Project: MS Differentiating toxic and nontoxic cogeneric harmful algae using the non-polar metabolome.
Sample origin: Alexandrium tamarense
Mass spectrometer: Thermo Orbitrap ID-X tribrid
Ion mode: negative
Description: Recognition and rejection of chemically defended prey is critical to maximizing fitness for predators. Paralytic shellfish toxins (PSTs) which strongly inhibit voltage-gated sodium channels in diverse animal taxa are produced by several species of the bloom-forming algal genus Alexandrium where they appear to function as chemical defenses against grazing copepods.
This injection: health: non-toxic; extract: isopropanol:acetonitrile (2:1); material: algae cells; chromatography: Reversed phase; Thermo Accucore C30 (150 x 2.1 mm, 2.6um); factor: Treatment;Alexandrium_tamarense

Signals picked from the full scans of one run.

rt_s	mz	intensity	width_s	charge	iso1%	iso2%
325	616.507	1.0e5	4	-	-	-
325	531.027	1.0e5	17	-	-	-
326	991.506	4.9e5	7	1	71	35
326	986.513	3.9e5	5	1	85	33
326	170.833	2.6e5	7	-	-	-
326	1869.053	2.4e5	5	1	94	49
326	168.836	2.1e5	4	-	-	-
326	775.512	1.4e5	2	1	38	-
326	818.564	1.3e5	4	-	-	-
326	691.599	1.2e5	6	-	-	-
326	923.518	1.2e5	4	-	-	-
326	1609.040	1.2e5	4	-	-	-
326	719.483	1.1e5	8	-	-	-
326	895.503	1.0e5	4	-	-	-
326	791.545	4.9e5	4	1	44	40
326	915.552	4.0e5	6	1	59	21
326	1157.752	1.3e5	20	1	90	-
326	174.829	1.1e5	4	-	-	-
327	913.534	4.7e5	5	1	64	16
327	1908.064	2.4e5	4	1	127	106
327	1728.106	1.8e5	3	1	42	-
327	1060.497	1.8e5	8	1	37	-
327	924.509	1.7e5	2	1	37	-
328	869.561	4.8e5	6	1	48	16
328	1892.070	3.8e5	4	1	122	-
328	1636.046	2.3e5	4	1	116	78
328	999.534	1.3e5	6	1	81	-
328	1081.741	1.1e5	5	1	73	-
328	702.495	1.1e5	7	-	-	-
328	467.284	2.7e5	6	-	-	-
328	717.615	2.6e5	6	1	47	-
328	825.498	1.8e5	6	1	64	-
328	1289.905	1.6e5	4	1	82	-
328	953.549	1.1e5	4	-	-	-
329	1059.494	2.0e5	7	-	-	-
329	1081.523	1.2e5	3	1	83	-
329	1082.773	1.1e5	5	1	75	-
329	1877.042	3.1e5	3	-	-	-
329	1876.039	1.3e5	3	-	-	-
330	755.528	3.7e5	6	1	50	16
330	633.557	2.3e5	5	1	48	-
330	159.975	1.9e5	13	-	-	-
330	1273.874	2.1e5	3	1	93	54
330	1011.570	1.1e5	4	1	56	-
331	1019.501	2.8e5	4	1	59	-
331	823.515	1.6e5	4	1	53	-
332	1027.566	3.6e5	6	1	69	26
332	505.011	1.2e5	17	-	-	-
333	308.998	1.5e5	18	-	-	-
333	595.542	1.3e5	6	-	-	-
333	681.531	1.1e5	8	-	-	-
334	337.029	1.1e5	15	-	-	-
334	276.992	1.0e5	16	-	-	-
334	1009.555	2.3e5	4	1	69	-
334	1035.532	1.7e5	4	1	62	-
334	988.710	1.3e5	7	1	50	-
334	884.564	1.2e5	5	1	56	-
335	299.099	4.0e5	9	-	-	-
335	345.104	2.0e5	9	-	-	-
335	291.008	1.6e5	18	-	-	-
335	248.961	1.4e5	8	-	-	-
335	241.011	1.0e5	18	-	-	-
335	789.565	2.1e5	5	1	48	-
335	323.013	1.7e5	17	-	-	-
335	696.471	1.6e5	3	-	-	-
335	759.488	1.5e5	4	1	38	-
335	981.524	1.5e5	4	-	-	-
335	1007.453	1.1e5	3	-	-	-
336	691.500	6.0e5	4	1	41	-
336	953.529	5.1e5	4	1	72	19
336	628.484	3.6e5	4	1	32	-
336	745.610	3.4e5	4	1	44	-
336	293.176	2.2e5	20	-	-	-
336	1153.942	1.9e5	2	1	60	-
336	451.039	1.1e5	16	-	-	-
336	645.495	2.4e5	4	1	29	-
336	787.594	1.7e5	4	1	38	-
336	1018.513	1.3e5	3	1	67	-
337	419.032	1.1e5	22	-	-	-
338	610.541	1.7e5	5	1	47	-
338	1089.667	1.5e5	4	-	-	-
338	943.664	2.3e5	6	-	-	-
339	1860.380	6.9e5	4	1	104	79
340	942.661	2.9e5	7	-	-	-
340	682.563	5.6e5	6	1	48	10
340	1022.683	3.1e5	7	-	-	-
340	944.657	1.1e5	6	1	57	-
340	598.541	1.0e5	3	-	-	-
341	1088.664	2.4e5	8	-	-	-
341	654.500	2.0e5	5	-	-	-
341	355.019	1.8e5	18	-	-	-
341	1032.018	1.6e5	3	1	47	-
341	759.626	1.3e5	4	1	69	-
341	226.995	1.1e5	16	-	-	-
341	244.986	1.0e5	19	-	-	-
342	1247.310	3.0e5	4	1	114	103
342	830.592	2.9e5	4	1	58	-
342	595.542	2.8e5	4	1	54	-
342	259.002	1.7e5	18	-	-	-
342	921.575	1.1e5	2	1	51	-
343	591.404	3.8e5	4	1	34	-
343	542.492	3.0e5	3	1	29	-
343	564.408	2.3e5	4	1	28	79
343	547.399	2.2e5	3	1	39	-
343	590.408	1.6e5	3	1	42	81
343	751.584	1.1e5	3	-	-	-
343	521.400	1.0e5	3	-	-	-
343	565.405	4.6e5	3	1	39	-
343	845.588	4.3e5	2	1	45	-
343	767.571	3.3e5	3	1	55	-
344	891.578	5.8e5	3	1	68	-
344	723.484	1.6e5	4	1	42	-
344	1891.231	1.2e5	3	1	131	-
344	1717.146	1.0e5	4	1	109	-
344	844.595	3.4e5	3	1	31	57
344	696.539	1.5e5	8	-	-	-
344	618.523	1.4e5	3	-	-	-
345	848.348	5.5e5	5	1	44	-
345	1832.051	4.1e5	4	1	143	-
345	742.530	2.3e5	7	-	-	-
345	1080.557	2.2e5	7	1	58	-
345	1055.532	2.0e5	7	-	-	-
345	1091.708	1.5e5	7	1	58	-
345	961.495	1.3e5	6	1	70	-
345	1000.529	4.8e5	4	1	71	27
346	1992.073	2.1e5	6	1	83	-
346	1672.914	1.6e5	4	1	99	-
346	1896.083	1.4e5	7	1	163	-
346	1083.534	1.3e5	6	-	-	-
346	1865.946	1.1e5	4	-	-	-
346	1095.523	3.8e5	6	1	67	-
346	1083.465	1.6e5	5	1	74	-
346	1115.540	1.5e5	7	1	74	-
346	1567.096	1.1e5	4	1	103	-
346	1108.707	1.1e5	4	-	-	-
346	1213.764	1.1e5	4	-	-	-
346	1165.537	1.1e5	6	1	74	-
346	974.819	1.1e5	6	-	-	-
346	743.533	1.1e5	6	-	-	-
346	691.500	1.0e5	6	-	-	-
347	1319.916	2.8e5	4	1	85	48
347	1057.504	2.0e5	6	1	84	-
347	1038.546	1.8e5	6	1	80	-
347	1990.069	1.7e5	4	1	153	-
347	200.859	1.6e5	9	-	-	-
347	1071.520	1.3e5	6	1	89	-
347	937.534	1.2e5	5	1	94	49
347	982.528	1.0e5	11	-	-	-
347	628.552	3.9e5	7	1	63	-
347	173.435	2.7e5	6	-	-	-
347	1899.088	1.7e5	6	-	-	-
347	1027.529	1.3e5	5	1	100	-
347	1197.543	1.2e5	7	1	86	-
347	1041.498	1.0e5	6	1	93	-
347	1132.471	1.0e5	6	-	-	-
348	969.525	6.2e5	9	-	-	-
348	1119.515	3.5e5	8	1	93	27
348	1133.530	1.8e5	6	1	63	-
348	1908.060	1.6e5	6	1	133	-
348	1231.718	1.4e5	4	1	113	-
348	1187.503	1.0e5	11	-	-	-
348	1179.553	1.0e5	7	-	-	-
349	825.604	1.7e5	10	-	-	-
349	722.524	1.7e5	3	-	-	-
349	1504.082	1.6e5	2	1	53	-
350	600.513	6.1e5	6	1	49	31
350	627.531	1.5e5	6	-	-	-
350	681.531	1.3e5	4	-	-	-
350	826.607	1.2e5	4	-	-	-
350	628.535	1.1e5	4	-	-	-
350	564.536	1.0e5	4	-	-	-
351	804.576	6.1e5	7	1	50	18
351	749.499	4.9e5	4	1	36	-
351	748.503	1.4e5	3	-	-	-
352	967.509	4.2e5	5	1	73	-
352	921.503	2.0e5	6	1	70	-
352	970.528	3.1e5	12	1	39	-
352	1957.071	1.8e5	5	1	183	-
352	1576.049	1.5e5	3	1	74	73
352	1009.555	1.1e5	3	1	79	-
353	1662.873	3.0e5	4	1	110	62
353	608.526	1.5e5	5	1	41	-
353	417.017	1.0e5	8	-	-	-
354	1086.518	2.4e5	4	1	65	24
354	680.515	2.1e5	6	-	-	-
354	998.682	1.3e5	6	-	-	-
354	1075.713	1.1e5	4	1	58	-
354	552.520	1.1e5	4	-	-	-
354	1008.502	1.1e5	4	1	75	-
354	397.889	1.0e5	7	-	-	-
354	1123.710	5.7e5	4	1	70	34
355	159.975	5.5e5	7	-	-	-
355	156.981	2.2e5	6	-	-	-
355	1013.550	1.6e5	6	1	80	-
355	248.961	1.6e5	8	-	-	-
355	1068.575	1.3e5	3	-	-	-
355	981.561	1.2e5	4	1	55	-
355	953.529	1.1e5	6	1	76	-
355	699.568	3.3e5	3	1	40	-
355	170.833	1.3e5	6	-	-	-
355	204.989	1.2e5	21	-	-	-
355	168.836	1.0e5	4	-	-	-
355	673.372	1.0e5	4	-	-	-
356	1091.708	1.1e5	4	1	66	-
356	883.523	6.7e5	4	1	67	21
356	1346.750	6.7e5	4	1	77	26
356	1368.731	2.6e5	5	1	70	32
356	373.010	1.8e5	23	-	-	-
356	1382.749	1.4e5	4	1	86	47
356	593.082	1.2e5	16	-	-	-
357	687.568	2.3e5	4	1	40	-
357	912.504	2.3e5	4	-	-	-
357	997.555	5.4e5	4	1	69	23
357	1097.698	2.4e5	4	1	74	-
358	1027.566	4.5e5	4	1	83	20
358	709.562	1.6e5	6	1	42	-
358	1109.773	1.4e5	4	1	84	-
358	977.490	1.3e5	6	1	66	-
359	1145.731	1.7e5	5	1	89	37
360	226.995	1.6e5	15	-	-	-
360	192.989	1.5e5	22	-	-	-
360	1247.745	1.4e5	5	1	94	34
360	358.994	1.3e5	22	-	-	-
360	1252.777	1.2e5	6	1	85	-
360	1073.697	1.2e5	4	1	83	-
360	433.012	1.2e5	13	-	-	-
360	465.018	1.1e5	11	-	-	-
361	391.001	1.4e5	41	-	-	-
362	998.577	3.3e5	4	1	48	19
362	1109.554	2.3e5	4	1	94	30
362	667.515	2.0e5	5	1	52	-
362	1063.564	6.3e5	4	1	74	24
362	291.008	1.5e5	14	-	-	-
362	487.020	1.4e5	16	-	-	-
362	1946.153	1.4e5	3	1	132	-
362	387.026	1.2e5	42	-	-	-
363	1441.897	4.5e5	4	1	104	47
363	569.022	1.1e5	24	-	-	-
364	212.911	1.1e5	35	-	-	-
364	293.176	2.0e5	15	-	-	-
364	455.014	1.3e5	21	-	-	-
364	320.998	1.0e5	29	-	-	-
365	1215.701	1.3e5	4	1	97	-
365	401.005	1.0e5	17	-	-	-
366	719.594	1.7e5	4	1	49	-
366	791.616	1.2e5	4	-	-	-
367	776.563	1.3e5	4	1	44	-
367	566.551	6.0e5	5	1	32	10
367	638.553	5.6e5	4	1	29	38
367	762.548	2.5e5	4	1	53	-
367	808.570	1.7e5	3	1	29	-
367	730.541	1.5e5	4	-	-	-
367	1144.610	1.4e5	4	1	63	-
367	826.560	1.3e5	4	1	71	-
367	748.532	1.1e5	3	-	-	-
368	752.531	3.5e5	6	1	57	-
368	744.557	2.5e5	4	1	50	-
368	712.551	2.1e5	4	1	54	-
368	1142.097	1.6e5	3	1	109	-
368	860.735	1.5e5	3	1	87	-
368	667.563	1.4e5	4	-	-	-
369	1170.088	4.6e5	3	1	67	28
369	712.483	2.4e5	4	1	60	-
369	637.557	1.6e5	4	-	-	-
369	706.541	1.4e5	4	1	41	-
369	709.574	1.1e5	4	1	63	-
369	158.975	6.0e5	6	-	-	-
369	724.540	5.8e5	6	1	44	-
369	567.555	2.4e5	3	1	26	-
369	677.545	2.1e5	9	1	53	-
370	818.592	4.6e5	5	-	-	-
370	723.535	3.7e5	8	-	-	-
370	1563.136	1.7e5	6	1	124	79
370	1533.124	1.5e5	2	-	-	-
370	1331.847	1.2e5	4	-	-	-
370	599.529	1.2e5	7	-	-	-
371	173.436	2.2e5	7	-	-	-
371	1108.588	1.6e5	6	1	67	-
371	1431.879	1.4e5	4	-	-	-
371	1962.149	3.6e5	4	1	132	91
371	1576.132	3.1e5	4	1	122	89
371	1123.554	2.1e5	5	1	87	-
371	819.596	1.9e5	6	-	-	-
371	1265.672	1.5e5	6	-	-	-
371	1161.562	1.3e5	6	1	89	-
371	1055.561	1.1e5	5	1	71	-
371	1100.555	1.0e5	4	-	-	-
372	1001.543	5.7e5	5	1	91	45
372	1147.546	3.8e5	6	1	72	30
372	1028.561	2.9e5	5	1	66	-
372	173.435	2.3e5	6	-	-	-
372	1121.698	2.3e5	5	1	80	41
372	1063.564	2.0e5	5	1	79	-
372	1952.146	1.4e5	3	1	140	100
372	696.579	1.4e5	6	1	49	-
372	1069.530	1.4e5	5	-	-	-
372	1045.700	1.2e5	3	1	42	-
372	1085.535	1.2e5	5	1	83	-
372	1094.573	1.2e5	4	1	51	-
372	810.556	1.1e5	6	-	-	-
372	1109.554	1.1e5	3	1	104	-
372	1259.750	1.1e5	6	-	-	-
372	1396.766	5.4e5	4	1	66	39
372	1418.748	1.7e5	4	1	80	39
372	1111.497	1.6e5	4	1	68	42
372	1143.571	1.4e5	5	-	-	-
372	1432.883	1.2e5	5	-	-	-
373	1004.544	2.0e5	6	-	-	-
373	1067.580	1.4e5	6	-	-	-
373	1066.578	1.1e5	6	-	-	-
374	933.683	3.0e5	5	1	64	27
374	1097.731	2.6e5	6	1	94	41
374	927.550	1.3e5	3	-	-	-
374	1266.675	1.2e5	6	1	72	-
374	1111.565	1.1e5	6	-	-	-
374	983.540	1.1e5	4	-	-	-
374	1225.575	1.1e5	5	-	-	-
374	1902.092	1.1e5	3	1	144	-
374	1260.753	1.0e5	7	-	-	-
374	1144.574	1.0e5	6	-	-	-
375	1331.860	3.3e5	5	1	91	42
375	1266.793	4.6e5	4	1	77	37
375	881.508	3.9e5	4	1	63	21
375	1322.330	3.0e5	4	1	87	61
375	1321.329	2.1e5	4	-	-	-
376	695.547	3.4e5	5	1	55	-
376	369.035	1.0e5	11	-	-	-
377	692.340	2.9e5	4	1	31	-
377	996.677	2.5e5	4	1	61	25
377	1954.064	1.3e5	5	1	121	-
377	242.987	1.1e5	18	-	-	-
378	437.023	1.4e5	25	-	-	-
378	283.001	1.0e5	12	-	-	-
378	992.488	1.5e5	5	1	59	-
378	276.992	1.0e5	39	-	-	-
379	1071.472	2.3e5	4	1	69	47
379	1929.982	2.0e5	4	1	146	-
379	1007.488	1.8e5	3	1	27	-
380	1101.468	2.9e5	4	1	85	61
380	977.462	1.2e5	4	1	67	71
380	757.543	1.2e5	4	1	50	-
381	405.017	1.6e5	44	-	-	-
381	993.705	1.1e5	11	1	61	-
381	1037.731	1.0e5	4	1	89	-
381	1481.895	2.6e5	4	1	97	48
381	174.956	1.4e5	23	-	-	-
382	1381.863	2.9e5	4	1	66	34
382	1049.710	1.6e5	12	-	-	-
382	250.995	1.3e5	11	-	-	-
382	583.038	1.0e5	55	-	-	-
383	1348.766	2.0e5	5	1	75	33
383	1031.439	2.0e5	7	1	59	101
383	1215.734	1.1e5	4	1	71	-
385	1029.564	2.5e5	3	-	-	-
385	1114.815	1.5e5	7	1	83	-
385	1001.543	5.2e5	5	1	74	42
385	1141.685	2.9e5	4	1	76	-
385	1028.561	2.3e5	4	-	-	-
385	833.652	1.9e5	4	1	39	-
385	1026.589	1.1e5	5	-	-	-
385	1017.773	1.0e5	6	-	-	-
386	1316.809	3.1e5	4	1	77	38
386	1071.715	1.4e5	5	1	80	-
386	1329.845	5.5e5	4	1	100	-
386	1361.963	4.3e5	3	1	105	67
386	815.626	1.5e5	3	1	54	-
387	1307.848	5.9e5	4	1	95	32
387	1467.949	5.0e5	4	1	106	56
387	725.499	4.1e5	6	1	53	-
387	1453.897	2.6e5	4	1	84	-
387	174.829	1.3e5	4	-	-	-
387	1332.854	1.2e5	3	-	-	-
387	1117.805	1.1e5	6	1	92	-
387	1407.879	6.6e5	4	1	79	45
387	1210.006	3.3e5	3	1	75	-
387	168.836	2.4e5	6	-	-	-
387	172.830	1.7e5	6	-	-	-
387	673.526	1.5e5	3	-	-	-
387	1765.953	1.5e5	12	-	-	-
387	919.689	1.3e5	5	-	-	-
387	1025.586	1.3e5	6	-	-	-
388	719.532	4.5e5	4	1	43	-
388	170.833	3.1e5	6	-	-	-
388	1169.919	2.3e5	4	1	66	25
388	1174.621	2.1e5	5	1	114	41
388	1523.901	1.9e5	3	1	96	50
388	1143.700	1.6e5	4	1	73	-
388	469.030	1.5e5	13	-	-	-
388	927.469	1.3e5	3	1	71	-
388	656.515	6.3e5	4	-	-	-
388	1520.105	5.0e5	3	1	118	55
388	975.682	1.9e5	4	1	59	-
388	1242.793	1.7e5	3	1	47	-
388	709.563	1.6e5	5	1	60	-
388	969.524	1.5e5	6	-	-	-
389	719.583	1.9e5	5	1	71	-
389	710.594	1.5e5	4	-	-	-
389	1236.021	1.4e5	3	1	117	-
390	876.626	6.0e5	4	1	56	19
390	682.531	5.5e5	4	-	-	-
